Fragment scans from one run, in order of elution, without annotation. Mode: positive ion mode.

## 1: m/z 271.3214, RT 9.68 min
strong (>30%): 81.0695 85.1019 99.1161 181.9457 189.1152 230.1472 232.1240 247.1538

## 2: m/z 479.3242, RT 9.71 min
strong (>30%): 479.3253
medium (5-30%): 80.9486 98.9829 109.0993 124.9391 311.1271 460.2974
weak (<5%): 116.9971 226.9391 268.1762 283.1772 308.9602 309.0580 312.3054 329.2042 411.2323 435.3646 436.1496 436.3730 437.1533 465.3714 477.3157 477.4030

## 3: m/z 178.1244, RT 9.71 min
strong (>30%): 178.1227
medium (5-30%): 91.0515 119.0511 136.0927 138.0647 147.0947 161.0721
weak (<5%): 150.0648 160.0840

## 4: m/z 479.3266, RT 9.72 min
strong (>30%): 98.9833 479.3243
medium (5-30%): 311.1366 435.3588
weak (<5%): 134.9978 140.0716 142.9892 169.0302 170.0339 175.0280 178.1652 210.9713 233.0232 276.0236 287.1409 308.9631 312.1445 313.1442 323.0825 331.0707 381.2048 435.3160 436.3365 441.9530 449.0049 474.1479 477.3120 477.4197

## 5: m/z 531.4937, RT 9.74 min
strong (>30%): 83.0853 226.9520 261.0721 308.0171 316.9625 359.3222 490.9742 507.1559 529.3662 529.5074
medium (5-30%): 160.0707 294.9348 361.0417 477.0469 488.9984 528.4407 528.4843

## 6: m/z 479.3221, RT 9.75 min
strong (>30%): 479.3210
medium (5-30%): 116.9941 124.9354 200.9275 277.1480 311.1400 312.2271 431.3526
weak (<5%): 98.9826 156.0202 167.1794 247.0570 312.1443 330.3352 340.0696 408.2146 435.3727 436.3745 444.2463 465.3756 476.3199 477.2916

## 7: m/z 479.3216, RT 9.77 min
strong (>30%): 479.3249
medium (5-30%): 98.9853
weak (<5%): 116.9918 124.9330 126.0643 149.1353 213.0072 220.9514 243.9243 265.9791 267.1738 293.9569 311.1440 313.2899 431.3552 435.3723 438.9961 465.3839 476.2993

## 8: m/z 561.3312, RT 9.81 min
strong (>30%): 559.3781 561.3271
medium (5-30%): 172.0155 310.3132 559.5177 559.5629
weak (<5%): 83.0845 124.0922 212.9888 234.8901 283.2785 318.3133 327.0198 335.3075 336.9541 353.1202 360.1593 408.9438 413.2542 426.7942 435.3487 478.9437 515.3151 527.8485 534.0100 547.3423 558.3833 559.1263

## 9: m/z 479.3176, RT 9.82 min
strong (>30%): 98.9827 477.7522
medium (5-30%): 89.0593 116.9906 124.9403 140.9564 140.9724 153.0897 190.0204 257.0361 274.1419 276.0450 301.1252 311.1329 313.0860 319.2260 320.2572 344.7615 421.2113 423.1780 431.3495 435.3537 436.9752 437.3393 454.0132 471.5469 477.2697 477.2979

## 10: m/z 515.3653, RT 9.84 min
strong (>30%): 515.3596
medium (5-30%): 102.0532 104.0123 142.9480 256.0526 342.1492 345.0078 360.2042 389.0391 417.7340 422.8540 437.6693 454.2348 469.3210 470.4576 479.3161 497.3455 512.9979 513.3766
weak (<5%): 98.9845 233.0042 296.1096 502.1922

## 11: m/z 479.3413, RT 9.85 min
strong (>30%): 98.9844 142.9497 267.1668 311.1361
medium (5-30%): 78.0095 85.1016 90.9784 116.9927 124.9396 133.9941 158.9671 205.9875 212.2336 227.2041 229.0517 242.8477 243.9397 294.9427 309.1265 342.0056 365.1301 381.3249 432.3841 435.3782 437.9818 454.0038 463.3228 476.2818

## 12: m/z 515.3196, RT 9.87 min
strong (>30%): 130.0858 185.8916 201.9819 234.1809 256.2633 257.2641 264.2690 290.0465 293.1581 304.2842 314.0164 326.9926 369.2155 469.3015 470.3401 472.0148 473.2731 479.2967 479.3405 512.5023 513.2545 513.3326 513.3902 513.4824

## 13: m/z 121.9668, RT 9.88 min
strong (>30%): 121.9663
medium (5-30%): 122.0980
weak (<5%): 121.0548 121.9389 122.0736

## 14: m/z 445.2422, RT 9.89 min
strong (>30%): 443.2988 443.3318 445.2431
medium (5-30%): 82.9443 139.0645 161.0051 168.0707 254.0565 289.9752 299.1414 345.9402 377.2293 384.3603 399.2317 442.3589 442.7747 442.8208
weak (<5%): 309.1790

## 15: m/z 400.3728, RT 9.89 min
strong (>30%): 311.2942
medium (5-30%): 121.1046 137.0140 163.0288 190.0212 205.1068 219.1258 250.1263 262.9222 295.1865 308.2286 311.2574 312.2953 316.9750 341.2333
weak (<5%): 188.9089 233.0190

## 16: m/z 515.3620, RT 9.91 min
strong (>30%): 515.3559
medium (5-30%): 112.0508 146.9163 158.9605 170.0276 197.1287 216.9240 229.0442 264.2694 267.1416 268.0546 304.8825 311.8358 312.1860 377.1965 441.3198 473.1285 494.2819
weak (<5%): 101.0673 444.9721

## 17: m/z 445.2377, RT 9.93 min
strong (>30%): 443.2990 443.3387 445.2381
medium (5-30%): 80.9447 109.0773 140.0438 172.0345 233.0262 399.2322 400.2391 443.0423
weak (<5%): 245.1409 302.2321 316.9756 341.1884 442.3976 443.1955

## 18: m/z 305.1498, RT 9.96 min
strong (>30%): 80.0495 87.9798 113.0468 190.0192 212.2390 227.1284 232.1327 298.8516 302.3309 303.0901 303.1495
medium (5-30%): 221.1643 256.0527 270.9211

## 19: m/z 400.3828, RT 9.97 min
strong (>30%): 311.2948 400.3774
medium (5-30%): 135.1170 147.0129 230.1599 311.2543 312.3003 313.3015
weak (<5%): 162.9935 197.0327 291.1631 309.2746 309.9794 311.0707 337.1508 355.0894

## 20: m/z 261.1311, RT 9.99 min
strong (>30%): 261.1295
medium (5-30%): 92.9820 126.0298 174.0967 199.1149 200.1998 230.0749

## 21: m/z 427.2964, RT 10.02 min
strong (>30%): 427.2982
medium (5-30%): 90.9771 242.2494 316.1495 354.3197 371.0773 381.2584 383.4126 386.9801 424.9925 425.2885 425.4554

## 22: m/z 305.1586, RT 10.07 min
strong (>30%): 305.1551
medium (5-30%): 87.9753 91.0553 104.0049 162.1237 170.0301 171.9971 190.0227 212.2349 303.1349
weak (<5%): 80.9471

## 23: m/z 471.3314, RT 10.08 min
strong (>30%): 471.3340
medium (5-30%): 135.1157 154.0623 168.0393 190.1643 198.9927 200.9500 217.9250 226.9618 233.0202 234.0250 289.0357 301.7955 343.2454 353.8034 368.3134 384.2919 400.9298 401.0008 425.2857 452.9909 468.3595 468.4790 469.3042 469.3341

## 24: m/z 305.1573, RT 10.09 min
strong (>30%): 305.1606
medium (5-30%): 80.0491 122.0156 124.0855 135.0184 147.0159 155.9648 170.0298 190.0125 212.2270 222.9729 234.1281 236.9885 241.1440 303.1411
weak (<5%): 168.0147 257.1288 257.9929 289.1308

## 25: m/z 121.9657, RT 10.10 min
strong (>30%): 121.9649
weak (<5%): 80.0454

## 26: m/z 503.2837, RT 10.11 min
strong (>30%): 503.2813
medium (5-30%): 162.9900 197.1075 212.1033 227.0863 299.1475 299.9948 311.0141 323.0181 326.8937 354.9687 367.2096 371.0366 377.1634 386.9277 399.2369 400.2252 400.2557 401.2383 419.9692 436.9668 437.1886 457.2791 458.9611 500.4464 500.9899 501.3376

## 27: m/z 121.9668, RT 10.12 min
strong (>30%): 121.9651
weak (<5%): 95.0595 103.9623

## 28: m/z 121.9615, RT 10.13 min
strong (>30%): 121.9651
weak (<5%): 96.8818 103.9557 106.0667

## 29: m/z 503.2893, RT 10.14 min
strong (>30%): 503.2819
medium (5-30%): 161.9655 231.0670 266.9512 273.1245 311.1880 333.9781 366.1094 435.3406 436.9690 437.1879 443.3423 445.4180 457.2755 458.2900 459.1131 500.4017 500.8516 501.3167 501.3475 501.4603
weak (<5%): 159.1145 310.9299 500.9603

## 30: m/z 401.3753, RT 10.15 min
strong (>30%): 311.2945
medium (5-30%): 105.0116 158.9650 231.0659 252.9919 312.3009 312.9617 313.3025 356.9543 399.2274 399.2686 399.3057 399.3569 401.3778
weak (<5%): 205.9820 246.9471 345.1936

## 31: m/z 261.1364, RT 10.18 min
strong (>30%): 163.0976 163.1250

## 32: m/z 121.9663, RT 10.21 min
strong (>30%): 121.9660
weak (<5%): 106.0587

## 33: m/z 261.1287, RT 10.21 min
strong (>30%): 261.1320
medium (5-30%): 163.0880 221.1801
weak (<5%): 90.9753 138.1029

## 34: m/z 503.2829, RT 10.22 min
strong (>30%): 503.2863
medium (5-30%): 125.1306 170.0378 226.9464 269.0602 287.1491 288.2765 337.2313 363.1528 374.0684 386.9983 418.9852 436.9957 437.1889 437.2217 438.9744 445.3376 449.1955 490.5287 501.3330 501.3786 501.4392
weak (<5%): 367.1101 438.1987

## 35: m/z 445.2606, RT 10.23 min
strong (>30%): 443.2955 443.3394
medium (5-30%): 95.0175 202.9763 239.0075 241.0790 242.0090 249.1433 255.0582 343.2242 353.2256 363.1649 379.1996 399.2335 400.2469 428.3327 442.3983 443.0174 443.2562

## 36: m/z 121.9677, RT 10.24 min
strong (>30%): 121.9660
weak (<5%): 83.0583

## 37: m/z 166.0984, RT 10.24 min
strong (>30%): 124.0874 166.0970
medium (5-30%): 125.0784
weak (<5%): 84.0487 107.0543 107.0841 120.0789 149.0918 151.0148

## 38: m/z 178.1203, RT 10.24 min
strong (>30%): 178.1206
medium (5-30%): 119.0495 134.0927 162.1280
weak (<5%): 91.0520

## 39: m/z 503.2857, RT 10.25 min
strong (>30%): 503.2801
medium (5-30%): 101.0667 107.9660 126.0297 162.9923 184.8882 199.1496 209.1556 267.1401 298.9644 299.0914 321.2970 450.9777 455.3119 457.2061 457.2767 499.8563 500.3536 501.3845 501.5261
weak (<5%): 443.3260

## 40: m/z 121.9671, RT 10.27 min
strong (>30%): 121.9655
weak (<5%): 83.0611

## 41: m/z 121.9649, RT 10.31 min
strong (>30%): 121.9651
medium (5-30%): 98.9516

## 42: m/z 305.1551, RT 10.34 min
strong (>30%): 305.1575
medium (5-30%): 91.0518 104.0083 152.0088 155.9701 170.0334 190.0187 213.2423 237.0367 259.9136
weak (<5%): 303.1339

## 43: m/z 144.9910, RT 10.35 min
strong (>30%): 121.9654
medium (5-30%): 131.9620
weak (<5%): 123.9641

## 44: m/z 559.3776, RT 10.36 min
strong (>30%): 559.3837
medium (5-30%): 147.0160 191.1790 254.9882 492.9983 515.3279 556.3773 557.5043
weak (<5%): 90.9730 183.0635 203.1290 222.9739 226.9441 252.2574 394.9380 419.9671 420.8927 422.8872 469.3487 488.1828 516.2418 517.0264 517.3317 549.3353 556.4197 556.5180 557.3713 557.4052

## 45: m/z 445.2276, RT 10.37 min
strong (>30%): 399.2394 443.2994 443.3342
medium (5-30%): 107.9530 158.9664 226.9579 257.2311 304.9746 308.1436 353.2483 357.1978 398.0605

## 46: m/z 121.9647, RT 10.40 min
strong (>30%): 121.9654
medium (5-30%): 122.0693
weak (<5%): 121.0927 122.0964

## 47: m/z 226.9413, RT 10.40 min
strong (>30%): 90.9763 158.9657
medium (5-30%): 184.0222 184.2039 211.1051
weak (<5%): 80.9466

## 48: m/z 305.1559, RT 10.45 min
strong (>30%): 305.1576
medium (5-30%): 91.0525 147.0102 155.9700 170.0293 200.1035 214.9979 257.9995 259.0171 259.0503 268.2141 303.1450
weak (<5%): 80.0475 136.1154 190.0177 212.2396

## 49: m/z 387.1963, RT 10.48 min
strong (>30%): 387.1993
medium (5-30%): 158.9704 241.1098 312.1960 342.1992 385.2538
weak (<5%): 148.9364 250.9897 299.1493 341.1932

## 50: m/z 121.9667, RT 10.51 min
strong (>30%): 121.9659
weak (<5%): 122.0941

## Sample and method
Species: Homo sapiens
Mass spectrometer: maXis impact HD
Sample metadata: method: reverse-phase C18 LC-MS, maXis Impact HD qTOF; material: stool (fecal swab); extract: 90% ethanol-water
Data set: American Gut Phase 1 - Metabolomics
Keywords: human, stool, fecal, metabolome
